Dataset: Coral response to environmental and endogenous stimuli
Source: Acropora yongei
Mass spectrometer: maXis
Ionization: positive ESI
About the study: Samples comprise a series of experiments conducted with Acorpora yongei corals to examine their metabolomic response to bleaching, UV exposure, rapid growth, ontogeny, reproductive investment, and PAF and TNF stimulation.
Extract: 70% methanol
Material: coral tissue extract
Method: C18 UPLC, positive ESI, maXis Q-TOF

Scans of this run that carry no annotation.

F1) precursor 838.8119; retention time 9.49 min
[123.037 15% / 158.966 21% / 200.944 10% / 226.953 37% / 227.791 13% / 265.957 10% / 294.934 27% / 336.926 13% / 362.922 55% / 363.929 11% / 379.911 12% / 389.227 15% / 404.942 17% / 416.850 12% / 430.913 100% / 431.032 13% / 431.917 16% / 432.930 11% / 434.526 12% / 449.378 13% / 465.230 12% / 498.897 18% / 499.905 12% / 506.867 13% / 507.284 10% / 566.058 9% / 566.891 43% / 587.541 13% / 625.865 10% / 634.848 12% / 662.573 15% / 702.832 10% / 703.856 12% / 721.291 9% / 728.814 11% / 768.611 10%]

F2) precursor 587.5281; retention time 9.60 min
[158.964 84% / 200.950 17% / 216.927 67% / 216.974 43% / 218.930 46% / 226.951 44% / 228.966 57% / 233.916 53% / 242.935 40% / 246.035 33% / 249.157 46% / 265.108 72% / 336.922 65% / 362.913 34% / 365.169 46% / 384.845 28% / 404.922 39% / 430.921 69% / 434.663 20% / 434.700 29% / 441.356 58% / 454.153 48% / 472.895 87% / 478.371 47% / 493.267 54% / 525.408 43% / 527.399 39% / 530.447 22% / 537.368 48% / 540.905 100% / 544.862 25% / 554.371 55% / 579.417 29% / 579.915 35% / 585.285 41% / 585.391 48%]

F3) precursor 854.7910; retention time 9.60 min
[158.966 20% / 200.951 24% / 226.952 100% / 227.953 14% / 265.983 13% / 270.969 17% / 292.184 11% / 337.013 11% / 362.926 16% / 378.882 14% / 378.913 14% / 379.919 13% / 380.897 17% / 381.309 13% / 388.210 13% / 430.914 17% / 431.176 12% / 439.222 15% / 441.306 23% / 443.910 17% / 447.077 13% / 447.881 14% / 447.921 16% / 466.531 12% / 472.906 13% / 483.337 12% / 514.892 12% / 515.895 13% / 525.828 13% / 526.855 15% / 552.405 15% / 582.898 17% / 652.931 13% / 732.838 14% / 789.597 12% / 851.461 13%]

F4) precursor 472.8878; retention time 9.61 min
[129.983 21% / 135.005 22% / 153.006 18% / 155.957 24% / 158.965 23% / 186.953 20% / 200.953 100% / 201.947 17% / 202.009 18% / 202.961 21% / 226.950 20% / 227.950 17% / 309.819 25% / 333.166 14% / 335.207 23% / 360.208 19% / 379.911 15% / 385.197 20% / 407.171 15% / 455.363 14% / 471.108 14% / 471.233 12% / 471.335 38%]

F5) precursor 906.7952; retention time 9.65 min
[158.966 26% / 200.954 21% / 226.951 70% / 227.948 15% / 242.924 18% / 269.070 12% / 273.950 14% / 294.946 21% / 341.156 16% / 362.926 48% / 363.871 12% / 364.927 18% / 419.909 18% / 430.463 16% / 430.912 100% / 431.930 12% / 447.917 11% / 498.907 47% / 498.987 14% / 499.897 14% / 546.413 16% / 566.885 60% / 567.908 14% / 574.147 15% / 620.858 26% / 621.920 19% / 624.836 11% / 634.882 22% / 635.798 14% / 676.882 12% / 692.819 11% / 702.851 20% / 703.868 12% / 724.776 12% / 736.855 19% / 741.849 11%]

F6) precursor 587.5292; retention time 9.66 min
[134.999 73% / 155.069 48% / 158.966 48% / 200.954 67% / 226.951 61% / 243.933 43% / 244.941 40% / 245.954 57% / 253.870 84% / 275.084 66% / 336.931 100% / 343.147 85% / 344.915 61% / 381.291 43% / 384.218 60% / 385.085 35% / 402.296 66% / 404.919 60% / 407.952 56% / 420.900 85% / 430.913 54% / 450.925 49% / 456.138 58% / 469.961 60% / 472.900 94% / 474.810 53% / 517.869 57% / 523.350 76% / 529.441 48% / 529.491 46% / 539.304 48% / 540.877 54% / 555.433 67% / 585.379 56% / 585.432 72% / 585.519 67%]

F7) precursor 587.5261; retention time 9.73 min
[134.999 35% / 158.965 100% / 189.052 56% / 200.950 31% / 226.952 80% / 242.923 39% / 243.935 40% / 247.054 49% / 277.144 35% / 294.930 31% / 308.861 27% / 314.041 31% / 320.254 31% / 336.934 54% / 373.246 44% / 377.159 29% / 393.302 31% / 404.912 39% / 406.835 43% / 430.916 38% / 432.927 44% / 439.190 42% / 453.188 40% / 465.222 44% / 469.922 34% / 472.916 23% / 472.931 40% / 473.921 33% / 521.198 31% / 529.459 35% / 529.491 27% / 540.909 33% / 570.860 31% / 583.555 28% / 585.378 36% / 585.474 24%]

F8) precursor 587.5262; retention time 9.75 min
[158.967 56% / 200.953 56% / 226.953 96% / 242.939 55% / 244.944 53% / 266.968 38% / 278.042 51% / 293.176 45% / 298.911 29% / 314.030 70% / 325.310 81% / 336.922 96% / 352.911 67% / 362.931 100% / 384.190 53% / 402.951 77% / 404.920 71% / 419.358 53% / 430.921 37% / 451.258 66% / 455.321 88% / 469.952 60% / 472.887 63% / 474.896 73% / 521.261 58% / 527.464 56% / 529.490 47% / 532.306 73% / 540.881 56% / 584.603 47% / 584.888 94% / 585.484 68%]

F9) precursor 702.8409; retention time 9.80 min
[67.049 9% / 80.112 7% / 120.986 6% / 158.962 11% / 174.935 8% / 218.066 8% / 218.919 5% / 224.066 7% / 226.951 100% / 227.949 9% / 228.961 6% / 294.939 20% / 295.952 5% / 299.989 6% / 306.183 7% / 337.218 6% / 338.931 6% / 339.132 9% / 342.980 6% / 362.926 41% / 364.041 8% / 365.923 5% / 391.263 6% / 401.944 7% / 420.875 5% / 430.915 17% / 431.900 7% / 447.903 7% / 465.217 6% / 498.902 16% / 499.924 5% / 565.371 7% / 584.891 8% / 592.927 6% / 665.938 6% / 670.594 7%]

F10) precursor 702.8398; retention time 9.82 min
[90.984 5% / 118.977 4% / 129.994 4% / 158.964 11% / 191.925 5% / 216.922 3% / 226.952 100% / 227.952 7% / 228.958 4% / 243.945 4% / 262.104 4% / 270.990 4% / 294.940 12% / 305.148 4% / 336.931 4% / 360.323 4% / 362.335 4% / 362.929 22% / 363.920 7% / 364.931 8% / 388.851 4% / 391.316 5% / 397.307 7% / 430.916 13% / 431.831 4% / 434.893 5% / 487.377 4% / 498.898 4% / 499.930 5% / 503.509 4% / 524.849 4% / 563.373 4% / 566.803 4% / 567.889 4% / 572.917 5% / 699.512 4%]

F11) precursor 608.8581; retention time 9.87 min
[135.003 6% / 158.962 8% / 173.079 7% / 200.951 100% / 201.957 6% / 202.989 5% / 218.925 8% / 226.952 31% / 228.955 7% / 237.120 8% / 242.926 8% / 243.814 8% / 243.948 7% / 249.160 7% / 265.961 9% / 266.965 4% / 270.985 11% / 310.938 7% / 311.334 5% / 313.015 5% / 336.925 35% / 337.193 7% / 337.920 6% / 348.970 7% / 375.186 4% / 378.934 6% / 380.062 4% / 380.113 5% / 404.926 5% / 408.872 4% / 430.920 4% / 452.332 7% / 452.831 8% / 514.883 6% / 531.387 4% / 547.435 5%]

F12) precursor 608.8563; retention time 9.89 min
[129.986 7% / 132.962 8% / 158.971 9% / 200.952 100% / 201.978 10% / 203.920 12% / 217.114 7% / 226.216 7% / 226.951 32% / 236.177 11% / 237.139 8% / 243.022 8% / 243.938 9% / 252.883 8% / 265.963 12% / 266.961 6% / 268.955 11% / 269.945 7% / 310.924 8% / 311.963 6% / 320.877 6% / 323.148 7% / 336.930 27% / 337.247 7% / 338.927 7% / 375.934 7% / 378.915 6% / 393.297 9% / 404.946 10% / 407.850 9% / 462.863 10% / 521.347 6% / 534.879 8% / 565.314 8% / 576.398 9% / 605.407 7%]
